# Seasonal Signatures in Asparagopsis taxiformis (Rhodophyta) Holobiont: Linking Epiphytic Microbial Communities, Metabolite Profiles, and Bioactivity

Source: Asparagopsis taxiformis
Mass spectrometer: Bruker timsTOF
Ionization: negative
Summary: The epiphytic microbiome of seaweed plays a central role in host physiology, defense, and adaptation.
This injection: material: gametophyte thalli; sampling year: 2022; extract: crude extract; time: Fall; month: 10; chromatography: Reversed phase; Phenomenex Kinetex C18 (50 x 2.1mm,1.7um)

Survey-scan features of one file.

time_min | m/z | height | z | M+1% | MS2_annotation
4.64 | 144.046 | 2.6e3 | - | - |
4.65 | 528.283 | 5.4e3 | 1 | 34 |
4.76 | 414.683 | 2.4e4 | 1 | 7 |
4.76 | 410.687 | 4.0e3 | - | - |
4.76 | 418.679 | 3.9e3 | - | - |
4.78 | 412.685 | 1.6e4 | - | - |
4.81 | 242.176 | 3.7e3 | - | - |
4.83 | 127.004 | 1.5e4 | - | - |
4.83 | 380.763 | 2.9e3 | - | - |
4.83 | 378.764 | 2.4e3 | - | - |
4.92 | 156.067 | 2.9e3 | - | - |
5.00 | 173.046 | 3.6e4 | 1 | 7 |
5.00 | 250.754 | 2.2e4 | - | - |
5.00 | 252.752 | 2.1e4 | - | - |
5.00 | 424.807 | 3.0e3 | - | - |
5.00 | 426.805 | 2.9e3 | - | - |
5.02 | 248.756 | 8.0e3 | - | - |
5.02 | 254.750 | 7.5e3 | - | - |
5.04 | 154.124 | 2.6e3 | - | - |
5.06 | 181.135 | 1.5e5 | 1 | 11 |
5.06 | 402.834 | 3.2e3 | - | - |
5.15 | 190.051 | 2.4e3 | - | - |
5.17 | 299.045 | 2.7e3 | - | - |
5.30 | 261.060 | 5.2e3 | - | - |
5.32 | 239.078 | 2.6e4 | 1 | 18 |
5.32 | 301.053 | 2.7e3 | - | - |
5.34 | 221.067 | 4.9e3 | - | - |
5.36 | 448.645 | 1.5e4 | - | - |
5.36 | 450.642 | 1.2e4 | - | - |
5.36 | 446.647 | 8.8e3 | - | - |
5.36 | 452.640 | 4.7e3 | - | - |
5.36 | 444.649 | 2.4e3 | - | - |
5.40 | 249.067 | 2.5e3 | - | - |
5.43 | 418.200 | 1.4e5 | 1 | 25 |
5.43 | 440.182 | 9.0e3 | 1 | 27 |
5.43 | 480.175 | 3.5e3 | - | - |
5.45 | 157.123 | 8.4e3 | - | - |
5.48 | 293.176 | 1.4e5 | 1 | 19 | C17H25O4-
5.48 | 236.105 | 4.2e4 | 1 | 15 |
5.48 | 221.155 | 2.8e4 | 1 | 15 |
5.48 | 220.147 | 1.1e4 | - | - |
5.48 | 315.158 | 8.9e3 | - | - |
5.48 | 355.150 | 3.8e3 | - | - |
5.48 | 461.114 | 3.2e3 | - | - |
5.55 | 309.171 | 6.4e3 | 1 | 21 |
5.57 | 277.181 | 1.7e4 | 1 | 20 |
5.59 | 450.642 | 1.2e4 | - | - |
5.64 | 492.594 | 3.5e5 | 1 | 6 |
5.64 | 490.596 | 1.8e5 | 1 | 6 |
5.64 | 496.590 | 1.6e5 | 1 | 5 |
5.64 | 240.833 | 1.2e5 | 1 | 4 |
5.64 | 238.835 | 6.6e4 | 1 | 4 |
5.64 | 488.598 | 3.4e4 | - | - |
5.64 | 277.120 | 1.1e4 | - | - |
5.64 | 250.754 | 5.8e3 | - | - |
5.64 | 252.752 | 5.2e3 | - | - |
5.64 | 334.757 | 4.5e3 | - | - |
5.64 | 182.825 | 4.1e3 | - | - |
5.64 | 412.667 | 2.5e3 | - | - |
5.66 | 332.759 | 5.0e3 | - | - |
5.66 | 180.827 | 2.9e3 | - | - |
5.70 | 540.580 | 1.2e4 | - | - |
5.70 | 542.578 | 8.4e3 | - | - |
5.70 | 538.582 | 7.8e3 | - | - |
5.75 | 394.852 | 4.1e3 | - | - |
5.77 | 255.106 | 2.9e3 | - | - |
5.79 | 364.875 | 2.4e3 | - | - |
5.82 | 367.883 | 2.4e3 | - | - |
5.86 | 347.887 | 2.4e3 | - | - |
5.87 | 416.843 | 3.7e3 | - | - |
5.91 | 228.932 | 1.7e4 | - | - |
5.96 | 144.976 | 5.2e3 | - | - |
5.96 | 244.906 | 3.3e3 | - | - |
5.96 | 434.847 | 2.9e3 | - | - |
5.98 | 400.869 | 1.5e4 | - | - |
5.98 | 519.150 | 5.9e3 | 1 | 29 |
5.98 | 248.081 | 5.1e3 | 2 | 38 |
5.98 | 559.142 | 2.5e3 | - | - |
5.99 | 350.871 | 4.5e3 | - | - |
6.01 | 312.915 | 8.2e3 | - | - |
6.01 | 269.122 | 7.4e3 | - | - |
6.01 | 497.168 | 5.6e3 | 1 | 31 |
6.05 | 171.139 | 5.5e3 | - | - |
6.05 | 310.878 | 3.7e3 | - | - |
6.05 | 255.161 | 3.2e3 | - | - |
6.13 | 209.155 | 5.4e3 | - | - |
6.13 | 211.171 | 2.9e3 | - | - |
6.16 | 277.181 | 2.5e5 | 1 | 18 |
6.18 | 528.553 | 1.2e4 | - | - |
6.18 | 526.555 | 1.2e4 | - | - |
6.18 | 530.551 | 8.8e3 | - | - |
6.21 | 572.503 | 3.1e5 | 1 | 5 |
6.21 | 570.505 | 2.4e5 | 1 | 5 |
6.21 | 318.744 | 1.4e5 | 1 | 5 |
6.21 | 576.499 | 8.2e4 | 1 | 6 |
6.21 | 316.746 | 4.5e4 | - | - |
6.21 | 322.740 | 4.1e4 | - | - |
6.21 | 250.754 | 2.4e4 | - | - |
6.21 | 566.509 | 1.5e4 | - | - |
6.21 | 274.795 | 6.6e3 | - | - |
